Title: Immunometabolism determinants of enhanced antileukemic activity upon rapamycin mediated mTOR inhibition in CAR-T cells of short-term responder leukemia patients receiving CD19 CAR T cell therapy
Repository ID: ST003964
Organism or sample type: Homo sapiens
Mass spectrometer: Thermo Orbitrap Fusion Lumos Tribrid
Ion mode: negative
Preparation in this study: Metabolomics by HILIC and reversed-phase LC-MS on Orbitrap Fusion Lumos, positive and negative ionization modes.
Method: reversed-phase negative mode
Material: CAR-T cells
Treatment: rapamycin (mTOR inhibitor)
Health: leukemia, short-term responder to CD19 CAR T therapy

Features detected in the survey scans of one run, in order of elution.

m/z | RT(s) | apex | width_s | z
154.9926 | 1027 | 7.5e4 | 29 | -
187.9419 | 1028 | 3.0e5 | 38 | -
566.3462 | 1028 | 1.3e5 | 10 | -
243.1238 | 1028 | 1.2e5 | 28 | -
175.0612 | 1028 | 1.1e5 | 40 | -
227.0539 | 1028 | 1.1e5 | 16 | -
487.0025 | 1028 | 1.0e5 | 22 | -
361.1504 | 1028 | 9.9e4 | 14 | -
129.0557 | 1028 | 9.4e4 | 44 | -
541.0309 | 1029 | 1.0e5 | 11 | -
559.0030 | 1029 | 9.1e4 | 6 | -
422.9904 | 1029 | 8.5e4 | 7 | -
411.0268 | 1029 | 8.4e4 | 7 | -
180.9894 | 1029 | 8.1e4 | 48 | -
449.2395 | 1029 | 9.3e4 | 8 | -
426.9836 | 1029 | 8.5e4 | 16 | -
526.9969 | 1029 | 8.4e4 | 3 | -
229.1082 | 1030 | 1.2e5 | 28 | -
435.9579 | 1030 | 1.2e5 | 10 | -
505.0317 | 1030 | 7.6e4 | 14 | -
224.9984 | 1031 | 7.7e4 | 7 | -
204.9893 | 1031 | 7.5e4 | 13 | -
561.0182 | 1031 | 9.7e4 | 3 | -
248.0800 | 1032 | 2.8e5 | 30 | -
166.0510 | 1032 | 2.5e5 | 45 | -
194.9058 | 1032 | 1.4e5 | 29 | -
473.2814 | 1032 | 1.3e5 | 32 | -
142.8967 | 1032 | 1.2e5 | 45 | -
203.9367 | 1032 | 1.0e5 | 33 | -
540.3305 | 1032 | 9.2e4 | 10 | -
246.8864 | 1032 | 8.6e4 | 15 | -
521.0249 | 1032 | 8.0e4 | 4 | -
528.9933 | 1033 | 8.2e4 | 21 | -
402.9843 | 1033 | 7.8e4 | 10 | -
461.0434 | 1033 | 7.6e4 | 3 | -
132.8679 | 1033 | 4.1e5 | 56 | -
367.9064 | 1033 | 1.2e5 | 20 | -
309.1741 | 1033 | 1.1e5 | 29 | -
384.9353 | 1033 | 8.4e4 | 14 | -
136.8629 | 1034 | 1.2e5 | 44 | -
288.9918 | 1034 | 8.0e4 | 4 | -
555.0288 | 1034 | 7.9e4 | 23 | -
499.0401 | 1034 | 7.7e4 | 8 | -
573.0192 | 1034 | 1.0e5 | 21 | -
613.0123 | 1035 | 7.9e4 | 5 | -
278.9876 | 1035 | 7.5e4 | 19 | -
134.8653 | 1035 | 2.8e5 | 56 | -
589.0319 | 1035 | 8.7e4 | 8 | -
607.0216 | 1035 | 8.1e4 | 3 | -
559.0213 | 1037 | 8.8e4 | 14 | -
609.0383 | 1037 | 7.5e4 | 10 | -
342.9830 | 1040 | 9.2e4 | 29 | -
204.9565 | 1041 | 1.4e5 | 21 | -
230.9559 | 1043 | 3.0e5 | 31 | -
394.8907 | 1049 | 1.1e5 | 41 | -
315.8335 | 1049 | 8.3e4 | 32 | -
167.8367 | 1050 | 8.3e4 | 19 | -
169.8341 | 1051 | 9.4e4 | 29 | -
172.8306 | 1051 | 1.6e5 | 26 | -
174.8287 | 1051 | 7.7e4 | 23 | -
279.8565 | 1051 | 7.5e4 | 31 | -
170.8333 | 1052 | 2.9e5 | 26 | -
256.9551 | 1053 | 2.3e5 | 35 | -
187.9288 | 1054 | 8.0e4 | 31 | -
154.9743 | 1055 | 2.8e5 | 34 | -
168.8363 | 1055 | 2.0e5 | 26 | -
326.9034 | 1055 | 1.2e5 | 40 | -
258.9157 | 1055 | 1.8e5 | 37 | -
309.8567 | 1055 | 1.1e5 | 33 | -
152.9786 | 1055 | 9.7e4 | 40 | -
162.9988 | 1055 | 7.8e4 | 29 | -
371.9008 | 1056 | 1.4e5 | 32 | -
335.8910 | 1057 | 1.2e5 | 35 | -
325.8623 | 1057 | 1.1e5 | 31 | -
353.8960 | 1058 | 7.7e4 | 28 | -
257.9135 | 1058 | 2.1e5 | 30 | -
320.8866 | 1058 | 1.1e5 | 34 | -
277.1443 | 1059 | 8.8e4 | 22 | -
488.8284 | 1059 | 9.7e4 | 25 | -
231.8712 | 1060 | 1.5e5 | 27 | -
365.8843 | 1061 | 1.6e5 | 31 | -
375.8433 | 1061 | 1.3e5 | 28 | -
277.8765 | 1061 | 1.0e5 | 28 | -
375.8778 | 1061 | 8.5e4 | 32 | -
356.8306 | 1061 | 1.1e5 | 23 | -
128.8781 | 1061 | 1.0e5 | 25 | -
336.8587 | 1061 | 8.6e4 | 25 | -
424.1145 | 1064 | 1.4e5 | 20 | -
424.8183 | 1064 | 1.0e5 | 25 | -
275.8795 | 1064 | 2.4e5 | 29 | -
127.0012 | 1064 | 1.4e5 | 46 | -
229.8743 | 1066 | 3.9e5 | 30 | -
420.8413 | 1066 | 2.4e5 | 24 | -
170.8709 | 1066 | 1.9e5 | 26 | -
126.8810 | 1066 | 1.3e5 | 25 | -
172.8679 | 1066 | 1.2e5 | 25 | -
221.8425 | 1066 | 4.5e5 | 38 | -
129.0194 | 1068 | 1.0e5 | 30 | -
213.8732 | 1069 | 1.4e5 | 63 | -
219.8455 | 1069 | 6.9e5 | 25 | -
265.8509 | 1069 | 4.6e5 | 41 | -
267.8478 | 1069 | 3.3e5 | 32 | -
219.8626 | 1069 | 2.5e5 | 58 | -
416.0826 | 1069 | 1.9e5 | 17 | -
297.8273 | 1069 | 1.0e5 | 23 | -
129.8673 | 1069 | 7.9e4 | 41 | -
141.8681 | 1069 | 7.7e4 | 11 | -
187.8611 | 1070 | 6.0e5 | 13 | -
127.8703 | 1070 | 4.8e5 | 53 | -
189.8581 | 1070 | 4.2e5 | 11 | -
189.8698 | 1070 | 1.4e5 | 39 | -
187.8737 | 1070 | 1.1e5 | 70 | -
159.8787 | 1070 | 1.1e5 | 10 | -
223.8395 | 1070 | 1.0e5 | 22 | -
414.0856 | 1071 | 2.5e5 | 50 | 1
214.8800 | 1072 | 5.6e5 | 7 | -
122.8942 | 1072 | 1.9e5 | 35 | -
216.8771 | 1072 | 1.4e5 | 6 | -
186.8977 | 1072 | 8.4e4 | 7 | -
241.8990 | 1072 | 3.4e5 | 5 | -
197.8898 | 1072 | 2.0e5 | 19 | -
224.9088 | 1072 | 1.5e5 | 7 | -
244.8845 | 1072 | 1.4e5 | 9 | -
195.8552 | 1072 | 9.2e4 | 10 | -
129.9758 | 1073 | 2.0e5 | 45 | -
197.8522 | 1073 | 1.2e5 | 16 | -
256.8932 | 1073 | 1.0e5 | 11 | -
324.8463 | 1073 | 9.7e4 | 8 | -
191.9464 | 1074 | 1.8e5 | 23 | -
224.9214 | 1074 | 1.3e5 | 8 | -
320.9038 | 1074 | 8.0e4 | 10 | -
275.9059 | 1074 | 7.4e4 | 28 | -
242.8874 | 1074 | 4.5e5 | 9 | -
245.8948 | 1074 | 4.2e5 | 5 | -
232.8588 | 1074 | 3.9e5 | 9 | -
259.8775 | 1074 | 2.7e5 | 5 | -
207.9186 | 1074 | 2.7e5 | 13 | -
269.9063 | 1074 | 1.8e5 | 5 | -
369.8438 | 1074 | 1.2e5 | 9 | -
240.9023 | 1074 | 1.0e5 | 5 | -
226.9093 | 1074 | 9.1e4 | 7 | -
261.8745 | 1074 | 8.3e4 | 4 | -
234.8558 | 1075 | 2.7e5 | 9 | -
212.9108 | 1075 | 1.3e5 | 16 | -
118.9242 | 1075 | 8.1e4 | 6 | -
132.9235 | 1075 | 4.3e5 | 13 | -
145.9238 | 1075 | 1.1e5 | 15 | -
101.9338 | 1075 | 8.4e4 | 11 | -
174.9264 | 1075 | 7.9e4 | 6 | -
100.9337 | 1076 | 7.0e5 | 12 | -
119.9075 | 1076 | 5.1e5 | 14 | -
121.9046 | 1076 | 1.7e5 | 14 | -
163.8975 | 1077 | 5.9e5 | 14 | -
165.8945 | 1077 | 2.0e5 | 14 | -
185.0126 | 1077 | 9.5e4 | 13 | -
135.8948 | 1077 | 9.3e4 | 11 | -
203.8444 | 1077 | 2.4e5 | 11 | -
155.8658 | 1077 | 2.2e5 | 9 | -
140.9863 | 1077 | 1.7e5 | 15 | -
262.8512 | 1077 | 1.1e5 | 11 | -
246.8865 | 1077 | 9.4e4 | 12 | -
160.8422 | 1078 | 6.2e5 | 7 | -
162.8392 | 1078 | 5.9e5 | 7 | -
193.8158 | 1078 | 4.8e5 | 6 | -
161.8500 | 1078 | 3.7e5 | 9 | -
259.8162 | 1078 | 3.3e5 | 6 | -
163.8470 | 1078 | 3.2e5 | 11 | -
179.8411 | 1078 | 2.3e5 | 6 | -
196.8115 | 1078 | 1.8e5 | 6 | 1
164.8362 | 1078 | 1.8e5 | 7 | -
119.9470 | 1078 | 1.1e5 | 42 | -
165.8440 | 1078 | 8.8e4 | 19 | -
258.8190 | 1078 | 7.8e4 | 5 | -
253.8193 | 1078 | 7.6e4 | 7 | -
439.6847 | 1078 | 7.4e4 | 2 | -
241.7936 | 1078 | 4.6e5 | 5 | -
153.8687 | 1078 | 3.4e5 | 10 | -
297.7335 | 1078 | 3.3e5 | 4 | 1
277.7701 | 1078 | 3.2e5 | 4 | 1
243.7905 | 1078 | 3.0e5 | 5 | -
217.8540 | 1078 | 2.5e5 | 6 | -
181.8378 | 1078 | 2.0e5 | 6 | -
174.8873 | 1078 | 1.9e5 | 6 | -
211.8308 | 1078 | 1.3e5 | 10 | -
214.8594 | 1078 | 1.2e5 | 6 | -
281.7642 | 1078 | 9.9e4 | 4 | -
157.8631 | 1079 | 5.3e5 | 32 | -
159.8602 | 1079 | 3.5e5 | 33 | -
256.8464 | 1079 | 3.3e5 | 6 | -
295.7365 | 1079 | 2.8e5 | 4 | 1
136.8918 | 1079 | 2.8e5 | 10 | -
251.8223 | 1079 | 2.4e5 | 7 | -
341.7190 | 1079 | 1.5e5 | 5 | -
177.8449 | 1079 | 1.3e5 | 7 | -
316.7791 | 1079 | 9.5e4 | 6 | -
259.8559 | 1079 | 9.1e4 | 11 | -
203.7991 | 1079 | 9.0e4 | 5 | -
343.7161 | 1079 | 8.9e4 | 5 | -
200.8589 | 1079 | 8.8e4 | 8 | -
311.8336 | 1079 | 8.8e4 | 17 | 1
